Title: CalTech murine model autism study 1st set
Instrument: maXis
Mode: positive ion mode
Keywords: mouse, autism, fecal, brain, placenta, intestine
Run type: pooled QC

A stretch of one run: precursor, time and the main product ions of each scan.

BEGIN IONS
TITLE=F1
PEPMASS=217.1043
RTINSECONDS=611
90.938 5
115.959 4
133.928 10
134.885 4
153.934 6
162.997 4
174.953 8
191.034 4
207.928 3
217.104 100
END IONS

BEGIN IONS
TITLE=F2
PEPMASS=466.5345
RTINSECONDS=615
132.097 5
135.119 6
136.114 5
138.957 5
314.903 6
364.822 7
367.186 5
378.159 5
419.270 5
466.534 100
END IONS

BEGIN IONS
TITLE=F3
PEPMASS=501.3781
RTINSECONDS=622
125.102 5
136.029 5
136.064 8
184.076 4
283.180 4
325.381 7
336.986 4
395.258 5
437.933 4
501.379 100
END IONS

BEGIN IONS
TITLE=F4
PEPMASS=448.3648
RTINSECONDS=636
156.987 12
171.142 14
184.022 14
203.020 12
229.045 13
285.114 11
313.169 11
445.337 14
446.764 11
448.364 100
END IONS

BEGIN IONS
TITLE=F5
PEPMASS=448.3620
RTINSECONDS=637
86.096 16
150.969 15
171.139 17
184.076 17
207.062 14
277.103 13
351.655 14
385.176 26
387.159 16
448.365 100
END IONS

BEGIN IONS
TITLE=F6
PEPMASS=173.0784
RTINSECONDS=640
87.041 10
114.091 12
130.061 17
131.000 7
132.101 9
132.994 10
151.939 11
153.978 7
159.962 5
173.079 100
END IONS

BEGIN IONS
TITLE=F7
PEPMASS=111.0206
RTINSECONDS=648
79.000 16
87.003 24
88.005 99
89.003 25
97.010 100
100.009 33
106.014 75
107.013 14
109.018 33
111.018 14
END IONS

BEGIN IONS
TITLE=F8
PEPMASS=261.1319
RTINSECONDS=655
80.948 4
84.089 9
175.078 5
206.156 7
219.099 10
230.851 5
232.162 7
234.063 4
245.085 8
261.134 100
END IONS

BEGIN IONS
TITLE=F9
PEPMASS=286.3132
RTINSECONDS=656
83.085 11
116.971 8
118.967 8
135.006 13
238.931 7
244.883 10
261.899 10
263.894 9
284.298 40
286.313 100
END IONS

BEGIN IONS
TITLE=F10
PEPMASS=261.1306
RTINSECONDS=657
132.060 7
203.071 11
205.122 7
212.861 11
219.878 6
222.870 7
231.962 10
251.907 9
259.280 15
261.134 100
END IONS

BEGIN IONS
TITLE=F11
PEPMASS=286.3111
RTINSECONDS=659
115.964 17
116.972 22
183.139 13
202.874 20
216.920 13
238.877 14
261.895 31
264.893 12
284.298 51
286.309 100
END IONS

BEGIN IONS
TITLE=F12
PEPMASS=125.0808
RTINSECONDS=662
80.049 67
115.963 67
123.059 100
END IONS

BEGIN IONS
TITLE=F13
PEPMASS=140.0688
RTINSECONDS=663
80.950 11
98.978 7
116.973 8
123.057 18
140.068 100
END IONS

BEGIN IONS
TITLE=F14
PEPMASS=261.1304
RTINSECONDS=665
115.964 9
155.974 7
164.972 12
176.116 8
192.875 6
230.866 10
261.130 100
END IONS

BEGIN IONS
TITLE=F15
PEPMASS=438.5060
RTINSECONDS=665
90.977 2
93.069 2
184.071 4
239.144 2
243.793 3
270.320 4
330.197 3
343.272 3
377.054 4
438.503 100
END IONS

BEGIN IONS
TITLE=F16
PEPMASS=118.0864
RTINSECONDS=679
94.943 5
118.086 100
END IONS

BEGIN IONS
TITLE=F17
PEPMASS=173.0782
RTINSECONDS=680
82.014 8
130.060 20
131.864 5
154.954 4
173.081 100
END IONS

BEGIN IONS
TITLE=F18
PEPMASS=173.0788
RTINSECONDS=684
129.069 13
130.045 12
130.065 12
142.986 8
151.943 4
154.841 6
157.972 9
161.001 6
173.078 100
END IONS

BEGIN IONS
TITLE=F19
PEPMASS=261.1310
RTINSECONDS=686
80.949 7
132.090 7
134.094 8
220.881 7
259.271 10
261.131 100
END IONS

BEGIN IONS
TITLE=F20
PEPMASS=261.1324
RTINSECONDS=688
135.003 7
175.102 12
179.154 10
203.109 8
210.888 10
239.885 8
241.932 7
261.133 100
END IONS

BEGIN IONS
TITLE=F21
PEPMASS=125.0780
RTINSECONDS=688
78.037 16
83.060 12
84.043 6
114.013 13
125.081 100
END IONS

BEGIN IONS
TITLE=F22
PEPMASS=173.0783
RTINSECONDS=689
130.055 8
149.964 5
151.941 8
173.076 100
END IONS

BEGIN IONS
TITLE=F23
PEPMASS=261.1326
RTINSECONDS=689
81.117 4
124.123 7
189.089 5
201.118 8
244.124 6
261.130 100
END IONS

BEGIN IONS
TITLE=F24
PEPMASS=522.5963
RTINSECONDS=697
81.072 3
125.125 5
256.267 5
268.299 4
270.322 3
273.002 3
500.838 2
506.540 6
519.251 3
522.599 100
END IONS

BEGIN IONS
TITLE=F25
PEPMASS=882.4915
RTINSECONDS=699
146.984 20
184.073 63
268.003 16
283.019 27
305.978 100
306.979 31
627.534 50
628.547 23
861.498 20
882.498 96
END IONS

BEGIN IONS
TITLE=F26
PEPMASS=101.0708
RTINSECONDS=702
89.003 9
101.072 100
END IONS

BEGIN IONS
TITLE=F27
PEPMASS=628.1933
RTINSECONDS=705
223.065 71
225.041 36
285.009 24
297.083 28
299.062 44
355.069 64
359.027 22
371.100 100
372.101 34
445.115 26
END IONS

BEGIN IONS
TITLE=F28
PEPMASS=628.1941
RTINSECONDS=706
223.063 47
224.067 30
225.044 53
281.050 34
285.010 37
299.062 91
355.072 41
371.103 100
373.092 33
445.123 45
END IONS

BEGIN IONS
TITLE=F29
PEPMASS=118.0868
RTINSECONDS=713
117.965 8
118.086 100
118.123 14
END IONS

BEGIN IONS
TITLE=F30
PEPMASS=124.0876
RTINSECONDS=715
83.058 1
96.046 4
122.022 2
124.088 100
END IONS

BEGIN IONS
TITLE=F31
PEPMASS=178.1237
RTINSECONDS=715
91.055 12
108.052 8
119.050 8
135.088 7
135.925 9
153.937 7
178.124 100
END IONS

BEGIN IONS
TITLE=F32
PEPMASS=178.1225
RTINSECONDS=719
91.054 13
119.050 26
135.095 6
135.928 7
136.924 8
137.924 8
178.124 100
END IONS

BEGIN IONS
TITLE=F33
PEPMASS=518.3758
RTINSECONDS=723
249.069 19
305.131 59
306.132 15
361.192 100
417.253 46
418.255 14
473.263 14
473.318 99
474.318 21
518.377 39
END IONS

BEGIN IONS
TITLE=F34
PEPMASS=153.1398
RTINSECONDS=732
96.896 10
110.070 7
125.838 5
137.065 7
153.138 100
END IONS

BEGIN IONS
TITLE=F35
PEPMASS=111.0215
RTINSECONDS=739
88.007 88
97.013 100
100.013 51
109.017 58
END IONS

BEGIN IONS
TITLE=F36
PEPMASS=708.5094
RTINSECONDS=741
439.202 32
495.264 76
496.266 28
551.331 93
552.331 27
607.390 89
608.393 31
663.453 85
664.457 55
708.507 100
END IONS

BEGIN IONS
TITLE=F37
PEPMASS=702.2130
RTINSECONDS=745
223.065 42
225.045 36
297.081 33
299.062 66
355.069 90
359.029 38
371.102 100
372.105 30
429.091 37
445.121 43
END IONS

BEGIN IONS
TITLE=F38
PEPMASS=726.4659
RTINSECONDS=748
339.291 4
495.268 6
551.328 5
607.389 5
663.455 12
664.460 6
685.437 100
686.438 52
687.442 11
724.515 5
END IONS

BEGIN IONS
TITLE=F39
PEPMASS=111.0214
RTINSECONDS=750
88.003 49
97.012 82
100.011 43
109.017 100
END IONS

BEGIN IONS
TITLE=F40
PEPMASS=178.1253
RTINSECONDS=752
137.933 13
143.986 7
144.999 9
153.920 7
178.123 100
END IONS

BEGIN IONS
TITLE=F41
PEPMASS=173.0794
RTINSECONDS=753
112.117 5
114.092 9
130.064 10
131.043 9
133.932 7
173.077 100
END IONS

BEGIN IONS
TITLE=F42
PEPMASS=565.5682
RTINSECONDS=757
281.295 15
282.279 99
283.282 21
299.308 34
309.329 11
310.309 89
311.314 14
327.338 28
562.527 11
565.570 100
END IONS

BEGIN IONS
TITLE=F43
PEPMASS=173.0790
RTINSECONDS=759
90.977 6
114.053 6
130.062 8
140.950 4
154.004 5
163.124 5
173.079 100
END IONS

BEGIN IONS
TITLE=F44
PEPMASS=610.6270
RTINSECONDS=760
281.301 22
282.280 98
283.287 19
299.307 36
309.330 15
310.315 98
311.318 29
327.339 23
565.568 100
566.570 20
END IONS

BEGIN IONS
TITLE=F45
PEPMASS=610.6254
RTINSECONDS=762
281.296 12
282.279 32
283.280 8
299.305 15
309.330 10
310.312 39
311.317 13
327.337 13
565.569 100
566.569 33
END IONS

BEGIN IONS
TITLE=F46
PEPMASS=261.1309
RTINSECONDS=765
183.934 4
251.903 5
252.904 5
261.131 100
END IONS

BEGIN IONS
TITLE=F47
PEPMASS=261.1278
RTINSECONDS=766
105.009 4
189.092 9
259.274 5
261.130 100
END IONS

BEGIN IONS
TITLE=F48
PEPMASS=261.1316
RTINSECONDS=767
148.116 8
164.107 9
171.075 9
189.085 6
192.136 9
199.058 5
245.157 11
259.246 6
261.128 100
END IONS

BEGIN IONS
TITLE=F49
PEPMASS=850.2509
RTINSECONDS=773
223.063 22
281.050 27
299.062 35
355.071 100
356.074 28
359.033 20
371.102 68
372.105 19
429.088 24
445.119 25
END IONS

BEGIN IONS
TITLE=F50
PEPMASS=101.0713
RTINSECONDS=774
100.075 18
100.510 11
101.071 100
END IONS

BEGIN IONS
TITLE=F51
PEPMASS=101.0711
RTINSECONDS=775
81.614 11
98.009 6
101.071 100
END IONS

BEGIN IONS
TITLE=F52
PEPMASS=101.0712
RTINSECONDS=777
76.363 13
89.504 10
101.071 100
END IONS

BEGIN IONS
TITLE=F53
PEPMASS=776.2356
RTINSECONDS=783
184.074 100
223.065 34
225.046 20
281.051 24
299.066 28
355.072 47
356.073 22
359.028 23
371.103 39
445.119 22
END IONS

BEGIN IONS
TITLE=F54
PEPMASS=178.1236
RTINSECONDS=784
91.050 8
105.007 4
135.098 5
135.924 7
151.104 10
153.938 11
170.007 6
178.125 100
END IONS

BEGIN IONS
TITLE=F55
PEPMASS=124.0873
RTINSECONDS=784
123.056 6
123.091 13
123.965 1
124.039 16
124.087 100
END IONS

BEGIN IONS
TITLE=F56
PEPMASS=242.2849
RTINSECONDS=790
143.970 7
168.131 5
200.970 12
212.175 5
233.902 7
242.286 100
END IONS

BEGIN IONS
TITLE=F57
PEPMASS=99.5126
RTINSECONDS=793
88.004 35
97.011 100
END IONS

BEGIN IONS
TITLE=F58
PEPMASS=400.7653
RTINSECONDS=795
184.073 100
294.157 19
371.253 39
378.748 22
380.256 23
380.754 30
381.246 27
389.261 81
389.760 31
390.250 49
END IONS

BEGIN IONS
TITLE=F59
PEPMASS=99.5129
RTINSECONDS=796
74.935 4
75.939 3
79.001 16
87.008 7
88.005 51
89.004 13
90.959 8
92.951 4
97.010 100
98.009 18
END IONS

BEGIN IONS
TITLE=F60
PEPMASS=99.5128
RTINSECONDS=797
78.000 8
78.999 23
84.002 5
87.004 5
88.007 55
89.004 12
91.010 5
92.024 5
97.010 100
98.007 24
END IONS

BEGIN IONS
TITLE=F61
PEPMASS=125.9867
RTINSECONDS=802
84.959 65
101.030 10
101.949 12
102.970 18
106.024 17
115.028 35
115.967 23
116.972 100
117.962 14
118.970 10
END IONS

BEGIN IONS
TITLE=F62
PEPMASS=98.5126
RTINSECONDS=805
77.998 49
78.998 17
86.008 11
86.879 12
87.005 87
88.013 24
95.013 25
95.034 14
96.010 100
97.010 82
END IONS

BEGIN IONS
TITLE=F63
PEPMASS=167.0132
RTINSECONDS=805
84.961 100
120.081 5
123.978 5
125.987 62
127.990 7
143.997 50
153.001 4
162.009 19
162.045 4
163.010 4
END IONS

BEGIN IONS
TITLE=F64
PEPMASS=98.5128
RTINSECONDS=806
77.999 27
79.996 6
86.010 11
87.005 100
88.005 16
91.965 5
95.010 7
95.859 6
96.010 54
97.009 20
END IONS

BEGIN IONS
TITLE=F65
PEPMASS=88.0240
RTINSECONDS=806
78.001 100
86.005 89
END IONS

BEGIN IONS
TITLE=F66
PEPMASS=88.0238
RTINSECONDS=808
77.000 16
78.001 42
82.996 11
86.007 100
END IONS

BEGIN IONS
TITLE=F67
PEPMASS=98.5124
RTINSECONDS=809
77.999 28
78.998 4
85.894 4
87.004 100
88.006 13
88.962 5
95.012 5
95.980 3
96.010 45
96.999 5
END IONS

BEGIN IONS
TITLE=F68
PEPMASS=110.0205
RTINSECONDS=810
77.999 16
82.998 5
86.008 7
87.005 100
95.011 5
96.010 45
97.010 5
98.015 10
99.014 37
99.948 8
END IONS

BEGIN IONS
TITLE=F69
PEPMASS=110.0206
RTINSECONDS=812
77.002 3
77.999 17
86.009 9
87.005 100
96.010 37
98.015 10
99.013 26
99.947 5
108.018 4
110.019 3
END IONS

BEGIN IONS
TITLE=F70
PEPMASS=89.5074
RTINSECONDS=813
77.999 16
79.018 1
82.997 4
86.007 12
87.005 100
87.085 2
END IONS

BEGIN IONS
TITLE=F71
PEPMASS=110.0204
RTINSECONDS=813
77.999 24
82.996 4
86.007 9
87.004 100
90.006 3
96.010 47
98.015 7
99.013 50
99.946 5
110.020 5
END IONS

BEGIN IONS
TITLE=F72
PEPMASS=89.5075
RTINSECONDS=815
77.003 1
77.999 13
82.998 4
86.007 11
87.005 100
87.113 1
END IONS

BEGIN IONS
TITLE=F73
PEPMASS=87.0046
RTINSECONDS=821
75.013 50
77.004 38
81.998 37
87.005 100
END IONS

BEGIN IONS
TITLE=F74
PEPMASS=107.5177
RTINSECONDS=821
77.004 19
77.877 20
86.008 100
87.003 26
93.021 40
95.006 18
96.009 20
98.016 18
END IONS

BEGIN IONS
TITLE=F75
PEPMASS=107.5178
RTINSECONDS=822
75.007 83
86.007 100
87.004 36
89.007 31
93.021 35
94.014 43
95.012 33
97.955 79
98.901 17
104.009 30
END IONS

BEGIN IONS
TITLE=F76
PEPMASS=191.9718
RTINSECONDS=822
131.002 25
132.960 59
142.951 21
148.991 20
150.935 39
150.968 29
164.986 28
166.986 35
173.962 31
191.972 100
END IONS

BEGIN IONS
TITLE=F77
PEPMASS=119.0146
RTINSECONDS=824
86.998 11
96.010 9
97.014 8
107.020 8
108.015 100
109.015 11
112.979 8
116.029 10
117.015 21
119.018 15
END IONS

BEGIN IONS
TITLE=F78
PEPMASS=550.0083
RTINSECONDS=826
115.958 35
133.971 8
135.976 8
328.279 7
336.837 7
525.994 11
526.995 100
527.492 22
527.988 13
538.502 25
END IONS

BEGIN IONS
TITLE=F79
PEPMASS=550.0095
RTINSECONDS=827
115.959 29
133.969 9
184.950 9
228.908 10
470.984 11
481.864 10
526.009 15
526.995 100
527.498 13
538.495 17
END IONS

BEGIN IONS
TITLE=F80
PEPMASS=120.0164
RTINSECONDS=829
92.003 6
99.007 24
106.012 8
108.016 100
110.012 6
112.936 7
113.963 15
114.970 7
117.016 14
118.020 19
END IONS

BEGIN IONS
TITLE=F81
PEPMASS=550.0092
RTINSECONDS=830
115.960 19
133.970 19
304.863 6
397.175 7
470.995 6
517.998 8
526.001 12
526.995 100
527.500 30
538.496 8
END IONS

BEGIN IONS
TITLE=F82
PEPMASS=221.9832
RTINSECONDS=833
113.962 19
136.951 19
139.962 21
141.959 100
158.009 20
159.970 45
178.972 19
182.984 21
193.002 18
221.982 45
END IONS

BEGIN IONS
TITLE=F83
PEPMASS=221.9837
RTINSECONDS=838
97.970 14
98.976 14
141.957 35
142.960 12
159.971 100
180.993 15
182.987 27
198.969 13
205.198 14
216.980 25
END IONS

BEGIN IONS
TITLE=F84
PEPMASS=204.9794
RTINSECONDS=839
121.966 43
132.958 20
150.969 31
158.977 59
163.025 22
172.972 23
176.986 100
183.989 29
193.988 29
204.981 62
END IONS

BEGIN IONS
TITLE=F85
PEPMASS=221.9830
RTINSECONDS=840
97.065 12
141.959 100
157.979 17
158.976 16
159.968 64
165.006 12
182.987 12
193.004 17
194.950 14
210.011 12
END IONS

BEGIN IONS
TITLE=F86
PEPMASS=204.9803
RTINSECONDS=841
121.969 17
132.964 20
150.967 13
158.973 35
164.965 15
176.984 100
181.978 27
181.996 16
183.026 14
194.028 14
END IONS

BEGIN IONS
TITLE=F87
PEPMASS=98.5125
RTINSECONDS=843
77.998 18
81.938 2
86.982 3
87.005 100
87.042 2
87.082 2
90.947 3
95.011 7
96.010 39
97.002 4
END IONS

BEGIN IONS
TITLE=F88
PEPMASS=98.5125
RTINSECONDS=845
78.000 16
82.000 4
86.006 22
87.005 100
87.095 4
88.953 3
90.949 4
93.890 1
96.009 45
97.002 3
END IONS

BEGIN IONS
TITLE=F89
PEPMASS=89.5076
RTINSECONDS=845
77.001 4
78.000 13
82.997 1
86.007 11
87.004 100
88.003 2
END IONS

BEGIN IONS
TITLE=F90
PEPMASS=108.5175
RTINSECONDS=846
77.999 9
82.997 7
86.007 12
87.004 100
90.950 9
92.003 4
95.014 5
96.010 21
97.953 2
99.011 3
END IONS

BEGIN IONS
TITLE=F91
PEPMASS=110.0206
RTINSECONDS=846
77.999 18
86.008 10
87.005 100
95.013 5
96.010 59
98.016 8
99.014 38
99.949 9
105.014 7
110.021 4
END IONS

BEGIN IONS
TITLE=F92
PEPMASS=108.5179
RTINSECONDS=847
77.001 16
78.000 38
82.997 5
86.007 23
87.005 100
90.950 10
96.011 62
97.952 10
98.018 7
98.061 9
END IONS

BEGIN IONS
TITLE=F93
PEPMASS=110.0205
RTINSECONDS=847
77.999 11
82.996 5
86.007 11
87.005 100
95.013 4
96.010 33
98.014 8
99.013 23
99.949 7
108.017 5
END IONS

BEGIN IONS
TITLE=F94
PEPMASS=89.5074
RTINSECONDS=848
77.004 2
77.969 2
78.000 16
82.997 6
86.007 15
87.004 100
END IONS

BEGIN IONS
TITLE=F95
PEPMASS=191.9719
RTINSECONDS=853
116.968 21
131.927 19
132.959 100
142.953 36
144.957 17
149.966 18
150.935 29
150.969 29
173.961 37
191.971 88
END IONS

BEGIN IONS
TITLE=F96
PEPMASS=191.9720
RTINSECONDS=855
116.966 9
132.958 46
144.958 14
150.968 33
158.941 12
164.988 11
173.959 29
173.985 21
174.987 12
191.970 100
END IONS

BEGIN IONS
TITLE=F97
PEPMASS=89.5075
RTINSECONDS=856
78.000 6
79.019 3
81.999 4
82.996 3
86.007 8
87.005 100
88.006 3
END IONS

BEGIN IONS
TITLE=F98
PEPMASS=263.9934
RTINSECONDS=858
131.974 23
132.958 21
157.964 31
174.993 20
175.978 68
191.977 21
193.990 43
203.975 53
221.980 100
222.989 38
END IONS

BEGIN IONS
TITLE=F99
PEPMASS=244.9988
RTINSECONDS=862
156.982 25
158.975 38
175.976 34
176.990 23
193.986 66
203.971 47
204.982 31
221.982 100
222.970 26
222.994 29
END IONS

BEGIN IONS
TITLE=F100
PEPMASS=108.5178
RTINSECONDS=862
77.999 83
85.010 19
86.007 55
87.005 100
99.944 42
105.099 13
END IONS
